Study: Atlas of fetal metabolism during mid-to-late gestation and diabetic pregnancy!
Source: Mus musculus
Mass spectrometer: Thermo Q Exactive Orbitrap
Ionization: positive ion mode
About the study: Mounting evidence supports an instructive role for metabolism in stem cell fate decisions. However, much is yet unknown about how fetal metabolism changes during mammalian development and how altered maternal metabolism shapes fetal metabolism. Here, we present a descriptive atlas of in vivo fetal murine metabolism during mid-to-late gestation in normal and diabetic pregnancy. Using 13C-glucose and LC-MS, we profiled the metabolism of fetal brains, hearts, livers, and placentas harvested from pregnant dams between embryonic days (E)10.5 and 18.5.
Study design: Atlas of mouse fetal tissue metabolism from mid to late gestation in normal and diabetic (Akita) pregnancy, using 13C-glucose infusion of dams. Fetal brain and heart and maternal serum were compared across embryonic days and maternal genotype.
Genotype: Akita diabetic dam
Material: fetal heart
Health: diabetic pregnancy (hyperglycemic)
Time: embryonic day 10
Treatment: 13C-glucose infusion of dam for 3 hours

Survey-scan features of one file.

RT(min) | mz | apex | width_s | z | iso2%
12.55 | 218.1393 | 5.9e3 | 190 | - | -
12.55 | 215.1581 | 5.6e3 | 159 | - | -
12.55 | 79.0035 | 5.1e3 | 24 | - | -
12.61 | 175.1164 | 3.1e5 | 21 | - | -
12.61 | 175.1429 | 1.8e5 | 14 | 1 | -
12.61 | 175.1133 | 1.7e5 | 31 | - | -
12.61 | 219.0835 | 9.2e4 | 24 | - | -
12.61 | 175.1357 | 7.3e4 | 17 | - | -
12.61 | 175.1040 | 6.9e4 | 21 | - | -
12.61 | 175.1509 | 6.5e4 | 31 | - | -
12.61 | 175.1093 | 6.3e4 | 31 | - | -
12.61 | 238.1155 | 6.3e4 | 27 | 1 | -
12.61 | 175.0868 | 5.4e4 | 27 | - | -
12.61 | 254.0931 | 4.2e4 | 27 | - | -
12.61 | 175.0981 | 4.2e4 | 27 | - | -
12.61 | 212.0604 | 4.1e4 | 55 | - | -
12.61 | 237.0817 | 3.5e4 | 24 | - | -
12.61 | 349.2314 | 3.1e4 | 17 | - | -
12.61 | 130.0981 | 3.1e4 | 31 | - | -
12.61 | 295.0786 | 2.9e4 | 27 | - | -
12.61 | 213.0754 | 2.5e4 | 27 | - | -
12.61 | 371.2134 | 2.3e4 | 17 | - | -
12.61 | 125.0385 | 1.8e4 | 263 | - | -
12.61 | 179.0911 | 1.7e4 | 27 | - | -
12.61 | 104.0826 | 1.5e4 | 38 | - | -
12.61 | 317.0606 | 1.4e4 | 20 | - | -
12.61 | 317.0482 | 1.1e4 | 24 | - | -
12.61 | 300.2023 | 9.8e3 | 143 | - | -
12.61 | 280.9358 | 9.5e3 | 69 | - | -
12.61 | 180.0749 | 8.4e3 | 17 | - | -
12.61 | 73.0637 | 8.3e3 | 21 | - | -
12.61 | 157.1229 | 8.3e3 | 399 | - | -
12.61 | 246.9226 | 8.1e3 | 88 | - | -
12.61 | 277.0738 | 7.8e3 | 21 | - | -
12.61 | 187.1084 | 7.0e3 | 45 | - | -
12.61 | 202.1079 | 6.9e3 | 117 | - | -
12.61 | 115.0761 | 6.8e3 | 88 | - | -
12.61 | 358.9130 | 6.4e3 | 34 | - | -
12.61 | 462.1474 | 6.4e3 | 166 | - | -
12.61 | 500.8907 | 6.3e3 | 49 | - | -
12.61 | 286.2020 | 5.8e3 | 109 | - | -
12.61 | 352.0698 | 5.6e3 | 14 | - | -
12.61 | 353.2078 | 5.4e3 | 58 | - | -
12.61 | 123.0851 | 5.3e3 | 112 | - | -
12.61 | 264.1602 | 5.2e3 | 27 | - | -
12.61 | 143.0113 | 4.8e3 | 45 | - | -
12.61 | 176.9243 | 4.8e3 | 28 | - | -
12.61 | 153.0914 | 4.7e3 | 163 | - | -
12.66 | 175.0573 | 1.7e5 | 20 | 1 | -
12.66 | 175.1828 | 6.0e4 | 31 | - | -
12.66 | 97.9921 | 5.2e4 | 284 | - | -
12.66 | 212.0128 | 3.1e4 | 34 | - | -
12.66 | 165.0680 | 2.1e4 | 267 | - | -
12.66 | 391.9616 | 2.0e4 | 102 | - | -
12.66 | 276.0749 | 1.3e4 | 24 | - | -
12.66 | 302.9175 | 1.2e4 | 66 | - | -
12.66 | 318.9392 | 1.1e4 | 123 | - | -
12.66 | 176.9621 | 9.8e3 | 148 | - | -
12.66 | 235.0989 | 9.7e3 | 21 | - | -
12.66 | 320.9281 | 8.2e3 | 56 | - | -
12.66 | 200.2017 | 7.9e3 | 186 | - | -
12.66 | 177.9580 | 7.2e3 | 51 | - | -
12.66 | 217.1803 | 7.2e3 | 48 | - | -
12.66 | 198.0980 | 6.9e3 | 34 | - | -
12.66 | 137.9808 | 6.7e3 | 166 | - | -
12.66 | 186.1969 | 5.9e3 | 17 | - | -
12.66 | 299.2590 | 5.2e3 | 45 | - | -
12.66 | 384.2220 | 5.0e3 | 38 | - | -
12.73 | 123.0409 | 1.1e5 | 287 | - | -
12.73 | 400.8884 | 1.7e4 | 99 | - | -
12.73 | 322.9109 | 1.6e4 | 155 | - | -
12.73 | 212.0520 | 1.3e4 | 93 | - | -
12.73 | 304.9922 | 1.1e4 | 94 | - | -
12.73 | 380.8952 | 7.8e3 | 77 | - | -
12.73 | 157.0864 | 7.7e3 | 170 | - | -
12.73 | 201.1242 | 7.5e3 | 207 | - | -
12.73 | 245.0253 | 7.2e3 | 73 | - | -
12.73 | 284.2955 | 6.6e3 | 173 | - | -
12.73 | 199.0762 | 4.8e3 | 41 | - | -
12.73 | 331.0029 | 4.5e3 | 89 | - | -
12.78 | 164.0674 | 1.8e5 | 277 | 1 | 14
12.78 | 139.0184 | 1.5e5 | 176 | 1 | -
12.78 | 175.1291 | 7.9e4 | 34 | - | -
12.78 | 180.0450 | 4.3e4 | 164 | - | -
12.78 | 163.0334 | 1.8e4 | 190 | - | -
12.78 | 201.9734 | 1.7e4 | 169 | - | -
12.78 | 313.9840 | 1.7e4 | 109 | - | -
12.78 | 244.9335 | 1.5e4 | 190 | - | -
12.78 | 157.0290 | 1.3e4 | 291 | - | -
12.78 | 260.0114 | 9.1e3 | 148 | - | -
12.78 | 184.9667 | 7.2e3 | 84 | - | -
12.78 | 198.1242 | 7.2e3 | 135 | - | -
12.78 | 189.1235 | 6.6e3 | 148 | - | -
12.78 | 120.1025 | 6.2e3 | 137 | - | -
12.78 | 390.9649 | 5.4e3 | 60 | - | -
12.78 | 110.0720 | 5.3e3 | 110 | - | -
12.84 | 275.0917 | 1.7e4 | 165 | - | -
12.84 | 396.9170 | 1.6e4 | 120 | - | -
12.84 | 320.9699 | 1.3e4 | 98 | - | -
12.84 | 321.9140 | 6.4e3 | 149 | - | -
12.84 | 288.1964 | 5.3e3 | 173 | - | -
12.90 | 211.1174 | 1.8e4 | 24 | - | -
12.90 | 402.8768 | 6.4e3 | 91 | - | -
12.90 | 252.1312 | 6.0e3 | 17 | - | -
12.90 | 242.1584 | 5.5e3 | 146 | - | -
12.90 | 151.0871 | 4.6e3 | 173 | - | -
12.95 | 190.1324 | 2.0e4 | 28 | - | -
12.95 | 144.1136 | 1.3e4 | 24 | - | -
12.95 | 189.1632 | 1.1e4 | 21 | - | -
12.95 | 295.9737 | 8.4e3 | 120 | - | -
12.95 | 189.1062 | 7.6e3 | 28 | - | -
12.95 | 189.1262 | 7.2e3 | 21 | - | -
12.95 | 324.8993 | 7.2e3 | 106 | - | -
12.95 | 341.9429 | 6.7e3 | 113 | - | -
13.01 | 189.0663 | 6.2e3 | 24 | - | -
13.01 | 118.0980 | 4.5e3 | 17 | - | -
13.06 | 145.1088 | 1.8e4 | 32 | - | -
13.06 | 212.0820 | 1.1e4 | 159 | - | -
13.06 | 303.9584 | 7.6e3 | 123 | - | -
13.06 | 119.0862 | 4.4e3 | 100 | - | -
13.12 | 122.0818 | 9.3e4 | 170 | - | -
13.12 | 177.0552 | 5.0e3 | 170 | - | -
13.19 | 104.0714 | 3.2e5 | 177 | - | -
13.19 | 300.9293 | 6.7e3 | 75 | - | -
13.19 | 336.9157 | 6.2e3 | 18 | - | -
13.24 | 212.1281 | 2.7e4 | 42 | - | -
13.36 | 212.1062 | 2.3e4 | 90 | - | -
13.36 | 243.0000 | 1.2e4 | 176 | - | -
13.36 | 143.0489 | 7.9e3 | 194 | - | -
13.42 | 218.9848 | 2.6e4 | 162 | - | -
13.42 | 167.0476 | 7.4e3 | 159 | - | -
13.49 | 116.0026 | 6.2e3 | 180 | - | -
13.54 | 198.9440 | 7.4e3 | 153 | - | -
13.61 | 212.1192 | 7.4e3 | 43 | - | -
13.67 | 217.9508 | 2.2e4 | 169 | - | -
13.91 | 306.8527 | 9.5e3 | 25 | - | -
13.91 | 156.1389 | 4.7e3 | 121 | - | -
13.91 | 325.8857 | 4.6e3 | 18 | - | -
13.97 | 257.9334 | 2.2e5 | 29 | - | -
13.97 | 262.8888 | 6.9e4 | 29 | - | -
13.97 | 274.9599 | 6.5e4 | 29 | - | -
13.97 | 279.9154 | 3.5e4 | 29 | - | -
13.97 | 284.8708 | 3.2e4 | 29 | - | -
13.97 | 360.9068 | 9.1e3 | 25 | - | -
13.97 | 325.8971 | 7.5e3 | 25 | - | -
13.97 | 278.8626 | 6.3e3 | 22 | - | -
13.97 | 344.9292 | 6.1e3 | 15 | - | -
13.97 | 145.0976 | 5.4e3 | 170 | - | -
13.97 | 366.9109 | 4.9e3 | 22 | - | -
14.03 | 300.8445 | 6.7e3 | 25 | - | -
14.03 | 303.9036 | 4.9e3 | 93 | - | -
14.09 | 212.1800 | 2.0e4 | 79 | - | -
14.09 | 153.9583 | 4.8e3 | 135 | - | -
14.14 | 337.8998 | 1.4e5 | 25 | - | -
14.14 | 354.9264 | 9.2e4 | 25 | - | -
14.14 | 141.0513 | 5.4e4 | 206 | - | -
14.14 | 258.1203 | 4.4e4 | 40 | 1 | -
14.14 | 359.8817 | 3.7e4 | 25 | - | -
14.14 | 342.8552 | 3.5e4 | 28 | - | -
14.14 | 364.8372 | 2.6e4 | 28 | - | -
14.14 | 400.8969 | 1.1e4 | 18 | - | -
14.14 | 386.8189 | 8.2e3 | 25 | - | -
14.14 | 405.8514 | 7.7e3 | 22 | - | -
14.14 | 240.9987 | 6.7e3 | 149 | - | -
14.14 | 260.9980 | 4.6e3 | 104 | - | -
14.20 | 416.8739 | 6.6e3 | 22 | - | -
14.27 | 137.9843 | 4.5e4 | 200 | - | -
14.27 | 257.1540 | 4.2e4 | 128 | - | -
14.27 | 213.0951 | 1.9e4 | 108 | - | -
14.27 | 197.0093 | 1.6e4 | 149 | - | -
14.27 | 251.9787 | 1.4e4 | 118 | - | -
14.27 | 239.9648 | 1.1e4 | 142 | - | -
14.27 | 370.9827 | 8.9e3 | 153 | - | -
14.27 | 251.1605 | 6.8e3 | 135 | - | -
14.27 | 269.0050 | 6.0e3 | 114 | - | -
14.27 | 432.8885 | 6.0e3 | 125 | - | -
14.27 | 403.9387 | 5.9e3 | 89 | - | -
14.27 | 179.0110 | 5.6e3 | 153 | - | -
14.27 | 212.9863 | 4.5e3 | 78 | - | -
14.27 | 102.1285 | 4.3e3 | 132 | - | -
14.32 | 212.1288 | 2.8e4 | 61 | - | -
14.32 | 346.9826 | 1.8e4 | 100 | - | -
14.32 | 291.0693 | 1.6e4 | 172 | - | -
14.32 | 373.9457 | 8.7e3 | 111 | - | -
14.32 | 313.0010 | 6.4e3 | 135 | - | -
14.32 | 453.9037 | 5.0e3 | 82 | - | -
14.32 | 190.1445 | 4.5e3 | 118 | - | -
14.38 | 290.0353 | 1.2e4 | 149 | - | -
14.38 | 212.0538 | 1.1e4 | 130 | - | -
14.38 | 280.9846 | 7.8e3 | 163 | - | -
14.38 | 284.9887 | 5.3e3 | 114 | - | -
14.38 | 331.9448 | 4.9e3 | 111 | - | -
14.44 | 212.0145 | 2.7e4 | 43 | - | -
14.44 | 250.9948 | 2.0e4 | 114 | - | -
14.44 | 274.9946 | 1.7e4 | 129 | - | -
14.44 | 240.0485 | 1.1e4 | 139 | - | -
14.44 | 311.9455 | 6.7e3 | 97 | - | -
14.44 | 256.9842 | 6.1e3 | 136 | - | -
14.44 | 142.0522 | 6.0e3 | 153 | - | -
14.44 | 198.9061 | 4.8e3 | 132 | - | -
